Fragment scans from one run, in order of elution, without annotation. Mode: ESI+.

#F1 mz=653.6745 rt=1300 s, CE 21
88.1120 = 100; 89.1153 = 25; 150.9689 = 15; 158.9639 = 34; 653.6744 = 20

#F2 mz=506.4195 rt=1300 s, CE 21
66.9193 = 97; 69.0951 = 100; 89.0135 = 92; 102.0083 = 99; 116.1069 = 98; 126.0554 = 82; 197.0972 = 85; 359.9472 = 89; 380.3381 = 80; 390.2248 = 80

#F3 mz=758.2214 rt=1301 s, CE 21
84.9016 = 3; 89.9730 = 4; 102.1277 = 5; 149.0450 = 6; 158.9641 = 3; 219.1940 = 4; 221.0845 = 11; 225.0440 = 5; 239.0953 = 5; 281.0507 = 20; 299.0615 = 27; 341.0184 = 10; 344.9760 = 5; 355.0707 = 11; 359.0283 = 16; 406.3286 = 5; 415.0364 = 14; 429.0891 = 16; 503.1076 = 12; 575.8963 = 4; 758.2216 = 100

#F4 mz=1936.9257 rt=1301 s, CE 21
156.6515 = 85; 166.8310 = 98; 169.4732 = 91; 177.4678 = 88; 203.0702 = 91; 209.0503 = 92; 221.2018 = 84; 234.5455 = 94; 236.7720 = 82; 291.4755 = 85; 309.1808 = 100; 317.8263 = 97; 372.7876 = 94; 382.5794 = 90; 449.1878 = 92; 1880.2841 = 96

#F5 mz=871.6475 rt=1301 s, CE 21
94.0449 = 12; 147.0930 = 11; 209.2010 = 100; 418.9462 = 12; 871.6365 = 14

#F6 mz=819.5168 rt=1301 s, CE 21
141.8800 = 63; 156.1749 = 100; 262.1420 = 59; 266.2574 = 63; 327.2463 = 59; 402.1534 = 62; 483.7637 = 64; 512.9657 = 66

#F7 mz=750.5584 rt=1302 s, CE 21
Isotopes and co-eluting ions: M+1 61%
88.1120 = 100; 750.5583 = 55

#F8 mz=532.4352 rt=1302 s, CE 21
59.0598 = 30; 74.8932 = 30; 92.0432 = 28; 100.8935 = 27; 142.1229 = 100; 218.0217 = 31; 425.6967 = 29

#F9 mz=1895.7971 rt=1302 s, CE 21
155.0151 = 74; 168.6227 = 70; 287.4268 = 75; 327.2794 = 78; 385.0201 = 85; 393.4987 = 69; 419.1690 = 75; 431.1611 = 85; 546.2678 = 74; 705.1455 = 71; 757.2448 = 100; 1106.4498 = 79; 1500.8795 = 89; 1864.7573 = 72

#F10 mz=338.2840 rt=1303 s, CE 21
95.0854 = 8; 97.1012 = 6; 256.2634 = 77; 321.3156 = 13; 338.2859 = 100

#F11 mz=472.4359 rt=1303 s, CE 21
57.9178 = 49; 102.1278 = 100; 182.8981 = 53; 182.9228 = 52; 189.9609 = 45; 192.1507 = 47; 232.2154 = 47; 256.1049 = 60; 259.3130 = 53; 311.1361 = 49; 315.1614 = 74

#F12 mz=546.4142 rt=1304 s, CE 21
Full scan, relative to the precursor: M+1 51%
62.0300 = 42; 77.9788 = 45; 103.8517 = 41; 131.0832 = 39; 156.1382 = 100; 202.2461 = 40; 267.0835 = 38; 317.9554 = 45; 397.9380 = 40; 448.6937 = 38

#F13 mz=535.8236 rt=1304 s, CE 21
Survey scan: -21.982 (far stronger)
79.0939 = 21; 98.9457 = 23; 192.7892 = 21; 297.2464 = 17; 299.0621 = 31; 312.1141 = 20; 330.8447 = 100; 373.8060 = 23; 382.7852 = 21; 386.3263 = 17; 435.4123 = 19; 473.9726 = 18; 494.7841 = 27; 535.8266 = 90

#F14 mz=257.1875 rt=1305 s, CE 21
57.0716 = 1; 111.0842 = 1; 195.0128 = 2; 196.0058 = 1; 257.1875 = 100

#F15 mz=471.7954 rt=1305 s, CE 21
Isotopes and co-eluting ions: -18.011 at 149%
102.1282 = 75; 222.2406 = 66; 277.7211 = 86; 413.2675 = 100

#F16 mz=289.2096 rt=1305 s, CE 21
69.1821 = 9; 75.6684 = 13; 87.1563 = 11; 88.1120 = 100; 88.8365 = 12; 159.5701 = 12; 234.8294 = 12

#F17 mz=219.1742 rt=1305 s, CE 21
67.0539 = 2; 74.8849 = 3; 127.8867 = 2; 211.2172 = 2; 219.1742 = 100

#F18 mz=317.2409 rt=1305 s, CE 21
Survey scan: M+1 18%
52.9049 = 8; 58.9898 = 8; 61.0527 = 8; 89.0952 = 7; 95.9738 = 8; 102.1277 = 100; 136.9918 = 8; 138.0479 = 8; 160.1754 = 9; 166.9152 = 8; 301.2417 = 8

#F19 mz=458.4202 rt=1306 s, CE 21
88.1122 = 98; 306.7256 = 100; 380.2440 = 94

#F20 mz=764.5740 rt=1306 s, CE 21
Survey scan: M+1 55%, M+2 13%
102.1277 = 100; 764.5740 = 35

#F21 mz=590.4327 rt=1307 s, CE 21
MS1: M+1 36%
98.9436 = 16; 102.1276 = 100; 184.8086 = 17; 291.0787 = 17; 330.8440 = 47; 345.6807 = 19; 351.2013 = 20

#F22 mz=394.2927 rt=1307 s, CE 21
60.9804 = 34; 66.8802 = 28; 70.0576 = 27; 71.0857 = 44; 80.0704 = 26; 150.0263 = 38; 209.1171 = 100; 229.8128 = 31; 347.1734 = 30; 394.2950 = 54

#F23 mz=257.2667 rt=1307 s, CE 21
129.1382 = 1; 195.0116 = 2; 196.0047 = 2; 221.0226 = 1; 257.2668 = 100

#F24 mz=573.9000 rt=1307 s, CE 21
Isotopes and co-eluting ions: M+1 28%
179.0830 = 95; 212.9798 = 100; 247.8077 = 98; 286.0202 = 98; 289.1401 = 93; 303.7809 = 100; 465.3478 = 87

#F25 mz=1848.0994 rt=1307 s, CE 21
243.2339 = 93; 268.6434 = 83; 411.1981 = 91; 533.6806 = 90; 759.5800 = 96; 1410.0809 = 100

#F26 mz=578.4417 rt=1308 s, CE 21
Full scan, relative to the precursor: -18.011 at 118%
75.9170 = 62; 141.0221 = 64; 158.9642 = 100; 260.7650 = 83

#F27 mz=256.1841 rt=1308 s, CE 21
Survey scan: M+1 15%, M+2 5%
125.1073 = 1; 194.0092 = 4; 256.1840 = 100

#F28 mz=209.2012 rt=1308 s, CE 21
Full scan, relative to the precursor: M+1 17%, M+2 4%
149.0232 = 3; 209.2010 = 100

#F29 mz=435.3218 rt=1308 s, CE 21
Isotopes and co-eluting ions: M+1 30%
81.0843 = 30; 102.9944 = 31; 123.9810 = 27; 139.9484 = 28; 227.1410 = 34; 338.9759 = 28; 399.1977 = 34; 435.3247 = 100

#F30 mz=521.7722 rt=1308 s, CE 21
79.0149 = 12; 81.0659 = 13; 102.1283 = 14; 105.0697 = 18; 135.9101 = 12; 213.8915 = 16; 230.0001 = 14; 330.8446 = 100; 380.6911 = 13; 398.2756 = 13; 409.2150 = 14; 446.8422 = 14; 521.7725 = 56

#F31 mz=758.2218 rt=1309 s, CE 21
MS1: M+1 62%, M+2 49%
80.0304 = 3; 91.0577 = 3; 144.0240 = 3; 149.0447 = 8; 167.0554 = 5; 184.0732 = 27; 221.0839 = 8; 225.0429 = 8; 281.0516 = 16; 299.0619 = 31; 341.0171 = 7; 353.8550 = 3; 355.0699 = 13; 359.0278 = 16; 415.0359 = 13; 429.0872 = 13; 503.1070 = 11; 526.0291 = 3; 566.8854 = 3; 606.6986 = 3; 758.2214 = 100

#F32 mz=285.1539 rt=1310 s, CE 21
80.9479 = 12; 116.9662 = 38; 159.0133 = 59; 201.0604 = 51; 241.0914 = 31; 243.1071 = 75; 256.0345 = 10; 256.9467 = 10; 285.1537 = 100

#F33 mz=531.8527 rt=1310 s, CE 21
73.0285 = 40; 141.8786 = 32; 142.1225 = 100; 235.8739 = 43; 240.0903 = 34; 281.7235 = 34; 285.2448 = 36; 411.8311 = 39

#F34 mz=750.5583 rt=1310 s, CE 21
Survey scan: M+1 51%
88.1120 = 100; 750.5581 = 46

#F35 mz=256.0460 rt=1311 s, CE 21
125.1073 = 14; 194.0092 = 59; 256.0459 = 100

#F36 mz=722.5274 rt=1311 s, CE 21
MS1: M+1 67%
256.2549 = 5; 283.0400 = 5; 423.1556 = 5; 458.0012 = 4; 495.2625 = 11; 508.6203 = 5; 517.1815 = 4; 551.3287 = 15; 590.4274 = 4; 593.6731 = 6; 607.3911 = 34; 610.1152 = 4; 663.4538 = 37; 666.2286 = 5; 722.5262 = 100

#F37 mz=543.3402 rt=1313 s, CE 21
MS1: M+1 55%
133.0859 = 11; 146.0936 = 7; 168.8529 = 8; 177.1135 = 8; 208.7823 = 9; 364.3823 = 8; 534.8288 = 12; 543.3400 = 100

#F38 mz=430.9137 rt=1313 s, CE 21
57.9131 = 4; 60.0808 = 7; 61.0782 = 4; 64.9774 = 9; 72.8987 = 4; 75.9449 = 3; 158.9639 = 100; 194.9588 = 3; 234.1040 = 3; 235.7669 = 3; 267.8267 = 3; 311.2943 = 7; 328.3416 = 4; 368.4098 = 4; 430.9132 = 15

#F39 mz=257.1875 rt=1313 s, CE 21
67.9855 = 1; 98.1281 = 1; 159.9222 = 1; 193.9996 = 1; 195.0122 = 3; 257.1877 = 100

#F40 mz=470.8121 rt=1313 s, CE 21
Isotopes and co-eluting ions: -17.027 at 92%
55.9939 = 57; 63.8884 = 46; 148.0531 = 43; 208.8038 = 56; 273.1042 = 57; 363.7889 = 100; 408.7887 = 79; 413.2670 = 58; 445.8509 = 53; 465.4820 = 51

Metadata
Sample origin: Homo sapiens; human cytomegalovirus
Mass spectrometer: Thermo Orbitrap Exploris 240
Sample: time: 72 hours post infection; treatment: HCMV infection with vehicle (water); material: cultured primary fibroblast cells; method: positive mode, reversed phase C18; strain: primary human foreskin fibroblasts (HFF); chromatography: Reversed phase; Phenomenex Kinetex C18 (100 x 2.1mm,2.6um)
Title: Measuring PC lipids in HCMV infected fibroblasts treated with phosphonoacetic acid (PAA).
